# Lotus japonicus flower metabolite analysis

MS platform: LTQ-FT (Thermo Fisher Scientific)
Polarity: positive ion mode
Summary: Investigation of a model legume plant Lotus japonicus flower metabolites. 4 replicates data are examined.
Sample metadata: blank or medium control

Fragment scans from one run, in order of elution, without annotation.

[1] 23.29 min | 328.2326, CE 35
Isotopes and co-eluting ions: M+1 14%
# m/e  Intensity
283.131  1.000
284.214  0.126

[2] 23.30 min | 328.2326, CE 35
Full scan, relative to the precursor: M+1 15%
# m/e  Intensity
283.174  1.000
284.261  0.115

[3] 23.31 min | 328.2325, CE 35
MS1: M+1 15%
# m/e  Intensity
283.173  1.000
284.268  0.106

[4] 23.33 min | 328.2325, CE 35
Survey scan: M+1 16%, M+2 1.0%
# m/e  Intensity
283.169  1.000
284.280  0.122

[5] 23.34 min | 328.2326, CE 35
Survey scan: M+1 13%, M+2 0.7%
# m/e  Intensity
283.131  1.000
284.107  0.127

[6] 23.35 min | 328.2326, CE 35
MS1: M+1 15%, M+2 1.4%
# m/e  Intensity
283.166  1.000
284.266  0.116

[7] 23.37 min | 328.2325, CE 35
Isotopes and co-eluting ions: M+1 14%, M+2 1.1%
# m/e  Intensity
283.126  1.000
284.159  0.134

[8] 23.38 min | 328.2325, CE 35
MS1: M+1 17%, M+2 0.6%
# m/e  Intensity
283.118  1.000
284.194  0.117

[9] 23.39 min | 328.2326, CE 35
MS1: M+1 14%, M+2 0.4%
# m/e  Intensity
283.103  1.000
284.126  0.126

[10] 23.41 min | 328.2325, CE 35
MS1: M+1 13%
# m/e  Intensity
283.167  1.000
284.185  0.108

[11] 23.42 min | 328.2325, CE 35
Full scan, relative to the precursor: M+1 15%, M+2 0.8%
# m/e  Intensity
283.150  1.000
284.181  0.116

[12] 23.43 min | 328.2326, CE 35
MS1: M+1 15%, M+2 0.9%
# m/e  Intensity
283.110  1.000
284.237  0.118

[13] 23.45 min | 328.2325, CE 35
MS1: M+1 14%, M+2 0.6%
# m/e  Intensity
283.133  1.000
284.216  0.124

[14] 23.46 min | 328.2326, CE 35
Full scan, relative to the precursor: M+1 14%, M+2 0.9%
# m/e  Intensity
283.134  1.000
284.220  0.123

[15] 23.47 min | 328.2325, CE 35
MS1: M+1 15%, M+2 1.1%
# m/e  Intensity
283.177  1.000
284.279  0.120

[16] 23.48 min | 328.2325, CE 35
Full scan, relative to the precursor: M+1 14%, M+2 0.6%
# m/e  Intensity
283.160  1.000
284.262  0.106

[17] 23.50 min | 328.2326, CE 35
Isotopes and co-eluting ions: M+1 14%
# m/e  Intensity
283.173  1.000
284.257  0.126

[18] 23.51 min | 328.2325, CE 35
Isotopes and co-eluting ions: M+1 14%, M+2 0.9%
# m/e  Intensity
283.136  1.000
284.187  0.131

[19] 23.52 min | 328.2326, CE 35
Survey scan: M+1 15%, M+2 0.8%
# m/e  Intensity
283.157  1.000
284.177  0.117

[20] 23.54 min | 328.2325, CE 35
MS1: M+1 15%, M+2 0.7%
# m/e  Intensity
283.135  1.000
284.117  0.118

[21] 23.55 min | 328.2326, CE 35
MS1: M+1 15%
# m/e  Intensity
283.189  1.000
284.286  0.122

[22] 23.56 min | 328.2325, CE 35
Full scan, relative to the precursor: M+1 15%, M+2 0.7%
# m/e  Intensity
283.098  1.000
284.116  0.120

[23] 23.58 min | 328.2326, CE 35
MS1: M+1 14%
# m/e  Intensity
283.167  1.000
284.176  0.109

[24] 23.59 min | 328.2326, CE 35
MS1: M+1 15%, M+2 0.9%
# m/e  Intensity
283.145  1.000
284.280  0.105

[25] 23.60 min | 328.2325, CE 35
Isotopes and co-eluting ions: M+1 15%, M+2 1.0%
# m/e  Intensity
283.146  1.000
284.184  0.126

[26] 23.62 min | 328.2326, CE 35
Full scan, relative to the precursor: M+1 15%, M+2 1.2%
# m/e  Intensity
283.182  1.000
284.297  0.116

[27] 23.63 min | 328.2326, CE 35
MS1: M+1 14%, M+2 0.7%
# m/e  Intensity
283.108  1.000
284.131  0.118

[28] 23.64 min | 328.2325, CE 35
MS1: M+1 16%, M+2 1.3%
# m/e  Intensity
283.187  1.000
284.180  0.112

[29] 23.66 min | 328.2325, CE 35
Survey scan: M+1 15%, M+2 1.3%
# m/e  Intensity
283.155  1.000
284.183  0.113

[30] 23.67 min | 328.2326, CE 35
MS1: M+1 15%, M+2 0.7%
# m/e  Intensity
283.154  1.000
284.164  0.112

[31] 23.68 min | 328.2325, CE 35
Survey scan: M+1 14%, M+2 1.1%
# m/e  Intensity
283.161  1.000
284.277  0.105

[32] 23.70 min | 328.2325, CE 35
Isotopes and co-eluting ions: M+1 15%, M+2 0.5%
# m/e  Intensity
283.163  1.000
284.302  0.113

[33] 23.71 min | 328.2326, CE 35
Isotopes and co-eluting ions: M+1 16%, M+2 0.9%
# m/e  Intensity
283.124  1.000
284.187  0.120

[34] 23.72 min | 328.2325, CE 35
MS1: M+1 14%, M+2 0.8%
# m/e  Intensity
283.120  1.000
284.196  0.118

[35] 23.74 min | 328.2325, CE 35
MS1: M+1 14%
# m/e  Intensity
283.120  1.000
284.107  0.130

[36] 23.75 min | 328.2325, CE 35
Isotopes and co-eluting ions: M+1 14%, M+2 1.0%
# m/e  Intensity
283.185  1.000
284.269  0.105

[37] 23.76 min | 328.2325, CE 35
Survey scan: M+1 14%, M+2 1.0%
# m/e  Intensity
283.162  1.000
284.180  0.104

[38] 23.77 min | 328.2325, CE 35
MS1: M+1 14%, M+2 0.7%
# m/e  Intensity
283.167  1.000
284.271  0.141

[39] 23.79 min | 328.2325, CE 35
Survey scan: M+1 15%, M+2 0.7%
# m/e  Intensity
283.115  1.000
284.233  0.122

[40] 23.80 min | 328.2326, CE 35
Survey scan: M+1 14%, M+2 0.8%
# m/e  Intensity
283.104  1.000
284.197  0.120

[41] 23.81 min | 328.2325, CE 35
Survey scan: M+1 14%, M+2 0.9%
# m/e  Intensity
283.122  1.000
284.112  0.119

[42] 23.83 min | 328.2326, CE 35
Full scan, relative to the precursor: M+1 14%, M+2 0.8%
# m/e  Intensity
283.164  1.000
284.182  0.110

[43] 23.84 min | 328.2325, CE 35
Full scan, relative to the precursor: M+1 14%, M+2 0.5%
# m/e  Intensity
283.167  1.000
284.179  0.105

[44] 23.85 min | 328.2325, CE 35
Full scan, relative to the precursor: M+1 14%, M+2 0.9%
# m/e  Intensity
283.180  1.000
284.268  0.108

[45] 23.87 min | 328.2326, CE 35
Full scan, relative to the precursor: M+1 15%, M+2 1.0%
# m/e  Intensity
283.111  1.000
284.228  0.113

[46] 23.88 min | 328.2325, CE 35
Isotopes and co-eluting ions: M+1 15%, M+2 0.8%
# m/e  Intensity
283.180  1.000
284.285  0.114

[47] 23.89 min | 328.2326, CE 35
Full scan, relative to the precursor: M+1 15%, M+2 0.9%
# m/e  Intensity
283.159  1.000
284.203  0.101

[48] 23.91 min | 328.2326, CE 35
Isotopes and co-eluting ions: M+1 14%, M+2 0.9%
# m/e  Intensity
283.133  1.000
284.117  0.120

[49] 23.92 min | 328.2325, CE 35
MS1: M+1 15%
# m/e  Intensity
283.127  1.000
284.198  0.119

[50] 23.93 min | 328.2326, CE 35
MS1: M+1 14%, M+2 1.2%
# m/e  Intensity
283.144  1.000
284.257  0.098

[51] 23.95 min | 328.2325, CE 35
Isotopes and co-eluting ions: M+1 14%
# m/e  Intensity
283.175  1.000
284.275  0.107
